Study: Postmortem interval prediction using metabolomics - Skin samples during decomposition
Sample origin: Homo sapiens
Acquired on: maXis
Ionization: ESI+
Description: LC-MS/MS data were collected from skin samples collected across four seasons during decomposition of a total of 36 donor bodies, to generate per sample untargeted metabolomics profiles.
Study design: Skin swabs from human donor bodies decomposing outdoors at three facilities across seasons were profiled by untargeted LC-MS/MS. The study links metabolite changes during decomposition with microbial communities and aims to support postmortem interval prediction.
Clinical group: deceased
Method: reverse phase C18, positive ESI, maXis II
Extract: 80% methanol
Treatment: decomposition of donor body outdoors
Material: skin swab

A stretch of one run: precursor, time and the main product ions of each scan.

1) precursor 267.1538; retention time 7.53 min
93.0712	15
227.2105	14
264.9540	11
267.1500	100

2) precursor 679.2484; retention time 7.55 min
157.0982	5
159.9982	5
215.1749	5
296.1181	5
337.0365	7
337.1014	50
338.1055	8
338.1826	5
365.1314	100
366.1398	32
371.2448	5
399.2295	5
571.3340	6
676.4098	7

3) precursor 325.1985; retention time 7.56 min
97.1074	6
209.1589	5
210.1584	5
211.1524	3
223.1069	3
267.1808	5
268.2617	5
273.1773	3
285.3103	4
287.2179	4
299.1040	3
306.2554	5
323.6891	3
325.1951	100

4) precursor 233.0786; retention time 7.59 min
151.1163	5
233.0781	100

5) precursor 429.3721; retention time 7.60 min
93.0720	20
121.0691	19
130.9711	16
135.1074	24
161.1319	16
187.0992	18
252.1791	20
299.2261	18
393.3495	17
395.3470	19
409.3724	22
427.3379	35
427.3645	46
429.3783	100

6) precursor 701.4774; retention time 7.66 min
139.0721	10
165.9939	8
201.0445	10
203.1659	7
245.1581	7
251.1264	9
257.1048	8
288.1619	8
337.2325	8
343.1961	9
389.3098	7
491.2514	11
687.4741	14
701.4785	100

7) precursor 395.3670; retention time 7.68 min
109.0933	15
117.0724	13
129.0761	11
133.1044	20
137.1300	15
145.1075	20
151.0952	12
159.1242	18
221.2154	12
227.1888	14
255.2034	18
377.3300	14
393.3512	17
395.3643	100

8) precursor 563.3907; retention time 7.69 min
101.0623	44
165.0855	47
207.1376	100
208.1414	20
251.1250	53
264.1543	21
265.1457	20
266.1494	21
267.1581	21
298.1364	87
325.1903	20
357.2162	22
371.3416	20
411.3595	28

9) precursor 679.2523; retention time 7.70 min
131.0761	5
243.0969	5
304.1810	5
325.1872	6
327.2131	9
337.1027	51
338.1057	6
339.1143	8
365.1353	100
366.1473	24
367.1434	5
677.3633	7
677.4385	13
677.4832	5

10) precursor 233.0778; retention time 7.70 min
210.9627	12
233.0766	100

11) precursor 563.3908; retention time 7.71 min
101.0622	14
165.0897	41
207.1330	75
208.1396	14
251.1123	23
265.2431	33
267.1530	29
283.2585	20
298.1354	35
309.2814	100
529.5015	18
547.4136	35
561.3705	13
563.3886	59

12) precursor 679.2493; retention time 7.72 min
115.0779	7
143.0743	11
163.0682	7
184.0731	9
309.2785	7
337.1054	66
338.1106	17
365.0639	9
365.1313	100
366.1391	22
367.1186	9
381.2943	11
399.3168	16
677.4153	13

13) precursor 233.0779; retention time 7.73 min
109.0230	4
134.9558	3
215.1913	8
233.0752	100

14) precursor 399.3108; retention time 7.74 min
97.0551	22
97.0631	21
115.0744	40
125.0653	17
143.0695	37
163.0796	15
163.1499	16
239.2379	44
267.2613	35
296.2372	17
381.3240	33
382.3369	16
397.2793	20
399.3049	100

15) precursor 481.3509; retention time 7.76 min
83.0553	5
145.1038	4
175.1571	6
183.1054	5
201.1670	4
209.1211	5
283.2395	4
317.2298	4
341.2631	4
397.2836	4
464.3817	4
478.3617	4
479.3438	5
481.3452	100

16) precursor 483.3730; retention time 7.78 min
97.1051	6
165.0495	3
171.1031	3
177.0674	3
189.1093	9
195.0935	3
197.0361	3
227.1258	4
301.1318	4
313.1482	3
465.3775	7
467.3796	3
481.3544	26
483.3768	100

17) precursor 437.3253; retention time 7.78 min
95.0865	100
127.1103	63
133.0675	48
173.1104	50
191.1747	49
193.0058	68
240.1760	50
300.2625	58
312.2867	68
405.2943	74
417.2173	63
421.2954	55
421.3502	65
435.2696	60

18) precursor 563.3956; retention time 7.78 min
165.0855	17
207.0701	21
207.1362	100
208.1325	13
227.1303	13
251.1281	40
267.1588	30
283.2625	24
298.1346	28
325.2038	15
396.2410	18
561.3807	16
561.4000	16
563.3885	48

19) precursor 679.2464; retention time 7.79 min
101.0965	6
200.1356	7
219.1362	6
239.2359	7
273.0383	6
337.1007	29
338.0768	6
338.1051	11
365.1351	100
365.3410	7
366.1375	23
394.3267	6
563.3370	9
676.4893	11

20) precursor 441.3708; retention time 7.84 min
109.0915	75
201.1651	98
231.2059	56
235.1584	100
237.1992	49
245.1216	49
259.2077	56
296.2556	50
421.1849	49
423.3335	86
425.3696	63
426.3471	49
439.2969	56
439.3468	56

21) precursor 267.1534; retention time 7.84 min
91.0592	15
111.0598	12
213.1743	20
265.0821	18
267.1523	100

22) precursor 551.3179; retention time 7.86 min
105.0708	3
113.0687	3
133.0839	5
270.3095	3
271.2156	3
293.1442	3
325.1086	3
377.3202	3
403.1491	3
404.1911	3
477.2329	4
549.3047	3
549.3849	7
551.3181	100

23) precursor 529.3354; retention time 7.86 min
195.0655	38
223.0601	19
225.1201	16
227.1317	52
251.0556	100
269.0652	75
279.1235	29
325.1288	66
353.1937	21
381.1901	75
382.1955	17
485.3538	16
509.3811	20
526.4099	16

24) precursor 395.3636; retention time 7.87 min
111.1274	26
113.0643	31
137.1333	32
162.1389	28
165.1658	28
175.1439	33
184.0718	27
215.1589	27
290.2901	38
338.0937	29
379.2508	27
393.2997	45
393.3364	46
395.3607	100

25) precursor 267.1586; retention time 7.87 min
145.9634	66
148.9832	94
165.1152	87
185.1064	55
249.1540	55
251.1803	100

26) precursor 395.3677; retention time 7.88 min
97.0973	14
105.0707	14
123.1198	14
133.0912	13
149.1185	14
159.1201	24
171.1167	13
173.1224	24
195.1260	21
201.1653	14
213.1551	24
228.1767	14
241.1958	13
395.3731	100

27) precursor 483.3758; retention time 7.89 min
106.0069	21
179.1007	20
213.1150	20
241.1117	24
261.1814	20
423.3118	19
451.3095	22
465.3900	22
480.4155	18
481.1828	20
481.3098	29
481.3658	18
481.3943	25
483.3745	100

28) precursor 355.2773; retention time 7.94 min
109.0892	59
121.0439	45
121.0891	62
162.1043	49
185.1590	47
197.1191	49
213.1568	50
222.0253	51
285.2058	41
313.2973	64
314.2609	40
331.3086	100
337.3135	54
349.3311	41

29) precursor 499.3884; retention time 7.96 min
97.1019	64
99.1048	63
111.0800	54
150.0558	50
167.0793	82
169.0869	54
172.1035	48
181.1156	47
207.1129	47
257.0294	52
315.2960	46
331.2087	51
481.3485	50
497.3620	100

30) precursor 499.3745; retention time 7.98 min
167.0191	12
201.1083	10
241.0694	14
257.0252	13
258.0267	10
304.2657	11
313.0882	14
353.2828	19
455.3490	10
481.4029	11
497.3441	20
497.3760	21
497.3944	22
499.3773	100

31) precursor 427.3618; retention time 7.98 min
97.0619	68
112.1185	52
125.0674	72
135.0592	50
181.1233	87
191.1821	58
216.1850	55
242.1656	53
245.2204	57
259.0735	57
271.2428	57
324.1909	60
383.3214	53
425.3234	100

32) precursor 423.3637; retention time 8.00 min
111.0947	68
121.0775	55
125.1274	56
138.1405	71
155.1099	56
163.1465	64
180.9935	59
187.1468	64
213.1606	76
217.1925	78
237.0569	100
245.2132	74
270.2308	65
293.1194	53

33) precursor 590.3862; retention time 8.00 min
115.0778	33
165.0170	49
190.9905	71
209.0065	40
237.0022	58
255.0127	38
257.0339	62
258.0185	44
331.0905	35
421.3513	40
443.2251	40
497.2625	47
499.2799	100
590.3815	52

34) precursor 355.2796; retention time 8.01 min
117.0712	14
226.0819	15
236.1328	14
257.0961	8
279.2233	25
280.1185	11
319.2859	17
331.2235	9
331.3049	31
332.3216	12
338.3290	10
339.1659	16
350.3116	9
355.2785	100

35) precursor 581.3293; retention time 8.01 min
183.2084	54
211.1362	58
231.0552	52
237.1079	62
241.0206	56
262.9903	70
281.2456	43
299.0788	46
407.1921	100
423.3345	54
481.2519	44
562.4452	55
578.4137	48
579.3436	68

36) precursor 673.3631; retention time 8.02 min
115.0781	9
117.0901	8
165.0789	8
168.1377	7
175.1312	10
233.1684	8
279.1203	7
407.1664	12
407.2033	30
408.2039	8
415.1790	8
617.2938	9
670.9778	8
673.3648	100

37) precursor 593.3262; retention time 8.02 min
137.0832	10
229.2077	10
234.1026	9
257.0243	9
279.1737	10
295.1805	9
325.2146	10
447.3107	10
463.1933	14
537.2577	11
577.4675	10
591.3118	13
591.4174	16
593.3320	100

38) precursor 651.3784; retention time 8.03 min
117.0913	36
160.9986	25
204.9884	27
207.0066	48
278.9929	100
279.9961	26
335.0285	29
335.0515	35
337.1095	99
338.1088	34
409.1262	24
521.2516	29
577.3120	63
578.3141	37

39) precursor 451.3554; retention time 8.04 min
121.1024	10
161.1016	9
161.1355	10
163.1479	9
177.1605	14
187.1431	16
188.1452	10
189.1652	12
192.1862	10
201.1662	15
203.1812	12
391.3319	16
392.3505	12
451.3508	100

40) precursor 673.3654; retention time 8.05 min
115.0836	22
227.1313	48
249.0903	27
277.1958	17
325.1959	22
332.1921	17
390.2492	17
407.1795	33
407.1953	37
480.2715	23
507.2428	19
622.4332	21
670.4607	25
673.3708	100

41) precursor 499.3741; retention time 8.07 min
77.0433	4
139.0991	4
149.1297	4
167.1105	5
175.0861	4
209.1030	8
421.2653	3
458.3199	5
459.3183	38
460.2859	5
460.3229	20
497.3328	9
497.3700	8
499.3753	100

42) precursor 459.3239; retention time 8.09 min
125.0986	6
135.1169	7
136.0509	9
161.1229	7
189.1748	7
190.1650	7
201.1658	6
203.1762	12
301.2499	8
371.1875	6
442.3811	8
457.2677	7
457.3128	7
459.3182	100

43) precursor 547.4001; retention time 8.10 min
191.1417	21
207.0951	100
208.1087	31
221.1107	19
250.1523	34
251.1557	32
282.1381	24
319.2191	20
320.2283	23
324.1184	23
377.2968	21
393.2607	30
529.3846	19
545.2722	21

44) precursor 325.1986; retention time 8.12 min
213.1341	10
241.2125	6
283.2594	4
285.2653	7
308.2699	8
323.2686	5
325.1981	100

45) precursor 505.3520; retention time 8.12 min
151.0783	19
220.9880	20
247.1116	20
315.2135	20
333.2874	31
371.2967	16
447.3662	18
450.3606	18
461.3616	18
463.3351	17
481.3531	21
481.3825	27
503.3489	17
505.3498	100

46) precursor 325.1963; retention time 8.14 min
93.0665	8
123.1089	9
175.1427	6
269.1288	5
283.2619	8
325.1953	100

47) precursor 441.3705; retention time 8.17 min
81.0685	61
111.0815	56
119.0839	55
161.1311	51
175.1448	52
177.1581	100
186.9527	73
191.1773	69
205.1187	47
256.1876	47
357.2971	57
439.3030	96
439.3669	49
439.3849	51

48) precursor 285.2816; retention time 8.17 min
95.0866	13
97.0686	9
97.0865	11
103.0779	15
126.1015	11
167.1373	9
181.1500	14
215.1525	12
285.2835	100

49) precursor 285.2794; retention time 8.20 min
103.0742	58
124.1201	71
191.1639	78
193.8739	28
219.2113	91
221.1440	63
223.2192	48
230.0583	55
233.2141	77
266.1450	100
272.2239	94

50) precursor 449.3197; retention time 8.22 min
82.0490	7
109.1040	13
245.2383	8
267.2540	8
273.2499	7
289.2289	10
401.3423	6
416.3560	11
429.3443	7
431.1365	7
433.3414	6
447.3871	7
447.4202	8
449.3167	100

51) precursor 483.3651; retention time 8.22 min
125.0578	23
143.0676	28
199.1540	16
207.1348	17
241.0701	18
266.2573	15
301.0684	22
307.2149	16
353.2815	16
439.3290	17
441.3123	16
467.4102	21
481.3578	100
483.3671	44

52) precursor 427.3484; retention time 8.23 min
97.0666	30
115.0729	10
125.0568	17
143.0703	25
149.1314	9
163.1423	10
217.1910	16
221.1882	10
267.2657	16
273.2475	14
411.3381	10
425.3268	37
425.3886	23
427.3492	100

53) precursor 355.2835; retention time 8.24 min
125.1345	41
314.2942	84
315.2976	65
331.2994	100
332.2731	37
332.3064	39

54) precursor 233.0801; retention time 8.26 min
232.1709	13
232.8940	10
233.0387	16
233.0774	100

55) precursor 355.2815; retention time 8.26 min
97.1021	16
111.1056	6
199.0984	13
201.1681	25
209.1501	14
254.2465	5
299.2371	8
300.2529	16
332.2916	13
353.2714	15
353.3685	5
355.2816	100

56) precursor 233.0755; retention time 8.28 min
191.1867	14
194.1744	3
233.0783	100

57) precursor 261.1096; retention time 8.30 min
261.0694	22
261.1086	100

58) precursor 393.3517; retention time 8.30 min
81.0765	17
83.0904	13
93.0621	15
109.0989	15
131.0874	11
165.1652	27
186.1341	11
206.1093	11
239.1585	13
253.1939	19
299.2879	20
309.2677	14
352.2932	13
393.3497	100

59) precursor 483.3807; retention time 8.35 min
99.0445	6
112.0743	5
134.1003	6
175.0989	5
193.1255	10
211.1304	37
212.1172	8
212.1358	10
269.2457	5
337.2513	5
463.4175	5
465.4014	6
468.3554	5
483.3747	100

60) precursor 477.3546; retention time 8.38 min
150.1379	15
163.1526	35
167.1503	13
189.0866	15
202.1376	18
265.1389	13
265.2236	18
327.2448	14
339.1967	13
400.6882	19
441.3308	14
443.3786	15
461.3346	16
477.3528	100

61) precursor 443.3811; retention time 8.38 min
95.0715	49
95.0833	65
107.0622	59
109.0995	47
121.0606	58
127.1167	56
155.1052	99
163.0665	62
173.1368	79
187.1483	100
203.1433	54
211.1653	79
426.3886	69
441.3258	51

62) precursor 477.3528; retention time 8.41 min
137.0574	89
143.1146	57
173.1351	52
217.0251	41
241.1350	53
307.2338	52
355.2816	64
361.1834	42
362.1351	61
443.3724	44
462.3525	45
474.3043	39
474.4194	41
475.3286	100

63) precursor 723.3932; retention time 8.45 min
284.0160	3
363.1464	4
438.1766	3
481.1220	3
499.1480	7
555.2040	4
601.3579	3
611.2634	10
612.2341	3
667.3204	10
668.3445	6
721.4024	9
721.4827	4
723.3925	100

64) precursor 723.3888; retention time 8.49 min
157.1047	6
403.3459	6
409.1526	10
499.1510	6
521.2821	10
555.2112	9
593.2618	10
611.2742	9
667.1229	6
667.3137	16
721.4151	7
721.5038	10
721.5546	6
723.3920	100

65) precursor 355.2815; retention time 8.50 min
96.0895	13
335.2190	7
336.2953	8
339.3261	7
353.0724	4
353.2680	4
353.3384	8
355.2822	100

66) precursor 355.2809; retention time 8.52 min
98.9813	66
109.1050	88
191.1786	100
277.1932	44
353.1842	76

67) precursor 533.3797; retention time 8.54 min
177.1173	44
183.0802	38
183.0992	36
201.0758	58
213.1090	47
259.1609	35
274.1707	35
275.1051	41
291.2337	36
348.3027	38
513.4355	58
519.3173	38
531.3512	46
531.4070	100

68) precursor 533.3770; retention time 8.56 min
151.1450	5
169.0755	5
207.1372	5
277.1953	4
277.2164	6
283.2374	4
285.1318	5
335.2615	4
337.2844	4
495.3967	6
513.4049	4
531.3624	12
531.4105	6
533.3737	100

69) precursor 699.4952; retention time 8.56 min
135.0826	13
171.1103	17
189.1109	26
227.1264	100
245.1365	17
397.2206	75
398.2169	12
415.2335	77
416.2245	29
511.3688	15
511.4062	30
681.4808	42
682.4863	18
697.4883	14

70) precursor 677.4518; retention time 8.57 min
179.0909	16
181.1438	18
211.1547	18
223.1278	19
249.1102	18
337.1034	65
338.1024	17
365.0828	32
365.1373	100
366.1426	52
489.3647	18
674.4620	26
674.5165	23
675.4767	16

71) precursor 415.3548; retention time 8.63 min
105.0730	47
107.0852	83
135.1159	41
161.1243	48
173.1333	42
215.1659	47
220.1858	43
257.1812	62
261.2353	44
395.3326	57
395.3706	100
397.3442	59
413.3405	79
413.3868	68

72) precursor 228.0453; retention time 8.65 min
99.0805	20
105.0346	22
127.0806	18
127.1116	18
209.1284	17
211.0923	23
211.1323	14
211.1483	18
228.0462	100

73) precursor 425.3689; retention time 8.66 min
81.0663	51
95.0879	100
105.0710	39
127.0753	70
137.1056	41
149.0621	38
161.1098	41
165.1260	44
181.0062	47
199.9956	37
219.2102	40
241.1692	47
285.2643	39
423.3652	41

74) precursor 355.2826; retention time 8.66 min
109.0996	53
213.1641	60
222.0587	41
295.2668	38
295.2899	71
312.3356	55
335.2411	33
338.1854	100
353.2352	18
353.3050	75

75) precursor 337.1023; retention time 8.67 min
111.1172	1
183.2289	2
213.2249	1
226.2071	1
247.1310	1
293.1898	1
311.0655	1
314.8182	1
321.1880	1
321.3129	1
333.8212	1
335.1768	3
335.2181	1
337.1027	100

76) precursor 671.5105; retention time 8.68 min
95.0849	19
189.1138	24
227.1207	69
295.1985	21
341.3065	25
342.3077	20
369.2333	47
387.2404	100
483.3981	21
511.3613	26
511.4010	38
512.4085	24
653.4926	43
654.4791	30

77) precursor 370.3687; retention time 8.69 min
111.1131	10
163.1468	8
177.1579	9
223.1940	7
226.1692	12
352.3098	8
352.3476	6
366.3647	5
368.1371	6
368.3496	7
368.4201	5
370.3634	100

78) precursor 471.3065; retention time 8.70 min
139.1522	11
161.1316	8
163.0797	7
171.0947	7
187.0747	6
197.2307	8
233.1928	7
261.0627	6
284.2650	7
432.4117	6
453.2716	6
468.4090	15
469.3632	6
471.3070	100

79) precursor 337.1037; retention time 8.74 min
153.1285	1
156.1388	1
164.0994	1
195.2101	1
196.1910	1
221.1995	1
239.1151	1
303.2963	1
319.2412	1
321.2852	1
322.2938	2
335.1744	2
335.2191	1
337.1028	100

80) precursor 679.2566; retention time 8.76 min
99.0457	12
125.0936	10
141.0486	12
223.1369	12
337.0564	10
337.1044	71
338.1039	18
361.2274	13
363.1787	12
365.1321	100
366.1460	34
466.3395	10
675.5031	10
677.4776	27

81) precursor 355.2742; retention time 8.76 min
123.1143	16
283.1786	13
337.2163	10
353.2774	14
355.2787	100

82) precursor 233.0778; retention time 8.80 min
105.6436	12
180.1189	11
233.0815	100

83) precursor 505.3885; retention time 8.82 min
107.0810	17
163.0768	10
209.1377	16
213.0836	8
217.1886	12
222.1202	13
235.1922	12
245.1226	11
303.1077	10
326.2937	11
409.3288	12
411.3635	16
502.5303	19
505.3931	100

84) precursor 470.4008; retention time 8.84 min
145.1020	9
165.1745	8
175.1099	16
177.1285	24
195.1399	20
203.1425	11
213.1604	10
215.1470	9
257.1895	11
411.3328	13
411.3658	15
429.3007	12
429.3697	100
430.3739	38

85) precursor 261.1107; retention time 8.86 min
142.0967	7
167.0644	4
261.1133	100

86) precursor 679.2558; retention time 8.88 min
177.1332	18
327.0883	17
337.0789	21
337.1102	59
365.1340	93
366.1453	21
439.2005	48
495.2696	24
551.2951	20
551.3294	30
607.3966	32
608.3997	22
663.4384	100
664.4372	34

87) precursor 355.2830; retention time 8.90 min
245.2313	72
353.2599	100

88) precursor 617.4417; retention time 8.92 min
109.0671	31
125.1340	30
147.0807	28
191.0525	32
210.2233	30
267.2661	35
277.1237	46
283.2315	30
317.2284	29
319.1597	34
337.2539	30
395.2031	30
407.3929	28
615.4208	100

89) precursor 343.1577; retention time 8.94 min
105.0359	15
163.0707	100
164.0659	10
177.1679	9
240.1604	15
326.3115	7
327.2250	11
340.0483	7
341.0452	16
341.3132	14
341.3592	26

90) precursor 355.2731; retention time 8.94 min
167.1422	79
275.1465	56
335.3144	18
353.1832	46
353.2665	100

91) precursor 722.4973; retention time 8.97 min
383.1289	42
384.1301	26
439.2020	57
440.2041	30
495.2585	52
496.2609	27
551.3165	47
607.3859	26
663.4480	100
664.4609	79
685.4241	23
719.5084	30
719.5981	23
720.4935	29
